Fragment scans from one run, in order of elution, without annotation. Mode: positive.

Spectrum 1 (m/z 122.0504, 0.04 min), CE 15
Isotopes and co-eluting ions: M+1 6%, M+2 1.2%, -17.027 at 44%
<pre>
77.0323 / 1.000
78.0350 / 0.218
79.0485 / 0.386
103.0462 / 0.218
104.9966 / 0.366
122.0511 / 0.306
</pre>

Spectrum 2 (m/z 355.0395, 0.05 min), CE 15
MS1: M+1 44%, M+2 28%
<pre>
171.1040 / 0.269
250.9477 / 0.590
251.9530 / 0.568
266.9746 / 0.460
266.9823 / 1.000
267.9822 / 0.142
268.9513 / 0.224
268.9744 / 0.194
272.7530 / 0.314
284.9517 / 0.157
284.9860 / 0.896
286.9782 / 0.217
324.9598 / 0.598
355.0401 / 0.656
</pre>

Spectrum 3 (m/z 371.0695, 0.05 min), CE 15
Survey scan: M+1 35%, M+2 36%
<pre>
73.0409 / 0.135
207.0162 / 0.098
208.9925 / 0.150
220.9404 / 0.412
222.7667 / 0.162
248.9633 / 0.147
250.9457 / 0.611
265.0017 / 0.259
266.9776 / 0.867
267.9779 / 0.341
268.9533 / 0.192
268.9786 / 0.154
269.9521 / 0.167
269.9710 / 0.184
281.0252 / 0.179
283.0273 / 0.143
284.9863 / 0.370
285.9906 / 0.100
317.0970 / 0.098
338.9779 / 0.094
355.0376 / 1.000
356.0393 / 0.173
</pre>

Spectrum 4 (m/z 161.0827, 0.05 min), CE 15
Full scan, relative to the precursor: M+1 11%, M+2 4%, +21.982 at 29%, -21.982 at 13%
<pre>
89.0303 / 0.261
90.0397 / 0.224
92.0189 / 0.205
105.0368 / 0.615
108.9993 / 0.143
119.0777 / 1.000
132.0597 / 0.522
132.0685 / 0.603
133.0519 / 0.093
135.0717 / 0.199
145.0535 / 0.366
147.0698 / 0.559
149.0830 / 0.149
150.0150 / 0.261
</pre>

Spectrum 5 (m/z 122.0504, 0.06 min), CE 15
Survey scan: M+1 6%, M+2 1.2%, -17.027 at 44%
<pre>
77.0338 / 1.000
81.0636 / 0.161
93.0622 / 0.124
105.0246 / 0.532
122.0504 / 0.575
</pre>

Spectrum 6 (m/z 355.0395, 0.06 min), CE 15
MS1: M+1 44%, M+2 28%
<pre>
190.9861 / 0.132
206.9773 / 0.352
222.9135 / 0.414
222.9200 / 0.370
224.9819 / 0.229
250.9421 / 0.264
250.9505 / 0.211
251.1091 / 0.229
266.9735 / 0.818
267.9832 / 0.211
268.9727 / 0.229
269.9601 / 0.334
284.9882 / 0.361
324.9601 / 0.255
337.2627 / 0.194
340.0164 / 0.176
340.9935 / 0.607
355.0362 / 1.000
355.0435 / 0.276
</pre>

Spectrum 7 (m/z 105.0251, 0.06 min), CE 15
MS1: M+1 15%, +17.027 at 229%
<pre>
105.0592 / 1.000
</pre>

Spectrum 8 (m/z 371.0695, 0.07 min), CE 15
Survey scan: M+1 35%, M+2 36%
<pre>
73.0406 / 0.091
149.0319 / 0.087
178.9477 / 0.089
183.1005 / 0.082
222.9174 / 0.100
248.9673 / 0.147
249.9662 / 0.091
250.9458 / 0.277
251.9438 / 0.173
264.9959 / 0.256
265.9962 / 0.141
266.9741 / 1.000
267.9744 / 0.280
267.9798 / 0.315
268.9568 / 0.303
268.9752 / 0.082
281.0265 / 0.268
283.0272 / 0.152
284.9821 / 0.297
355.0369 / 0.195
355.0429 / 0.157
356.0433 / 0.132
</pre>

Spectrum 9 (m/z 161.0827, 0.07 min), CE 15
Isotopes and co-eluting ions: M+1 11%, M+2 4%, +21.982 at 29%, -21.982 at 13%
<pre>
91.0465 / 0.724
107.0398 / 0.267
115.0438 / 0.276
117.0451 / 0.276
119.0401 / 0.581
120.0568 / 0.467
120.1589 / 0.152
122.9158 / 0.152
133.0556 / 0.590
133.0876 / 0.371
134.0555 / 0.419
135.0419 / 0.476
135.0539 / 0.400
145.0546 / 1.000
145.0880 / 0.181
161.0805 / 0.160
</pre>

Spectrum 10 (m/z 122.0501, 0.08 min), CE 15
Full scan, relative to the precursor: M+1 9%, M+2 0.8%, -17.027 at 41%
<pre>
77.0299 / 0.754
77.0354 / 0.224
79.0472 / 0.827
105.0215 / 0.157
105.0279 / 1.000
122.0501 / 0.417
</pre>

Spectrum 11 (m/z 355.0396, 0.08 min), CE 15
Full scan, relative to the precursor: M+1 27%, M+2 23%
<pre>
73.0415 / 0.111
147.0534 / 0.071
196.9622 / 0.153
241.9235 / 0.056
250.9459 / 1.000
264.9964 / 0.060
266.9697 / 0.324
266.9801 / 0.925
267.9789 / 0.351
268.9513 / 0.063
273.0866 / 0.071
281.0264 / 0.090
285.9841 / 0.082
340.9917 / 0.515
355.0389 / 0.728
</pre>

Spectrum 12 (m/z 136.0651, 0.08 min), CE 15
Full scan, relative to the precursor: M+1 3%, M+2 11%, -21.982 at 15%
<pre>
91.0466 / 1.000
118.9896 / 0.306
</pre>

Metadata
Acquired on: Waters SYNAPT G2-S
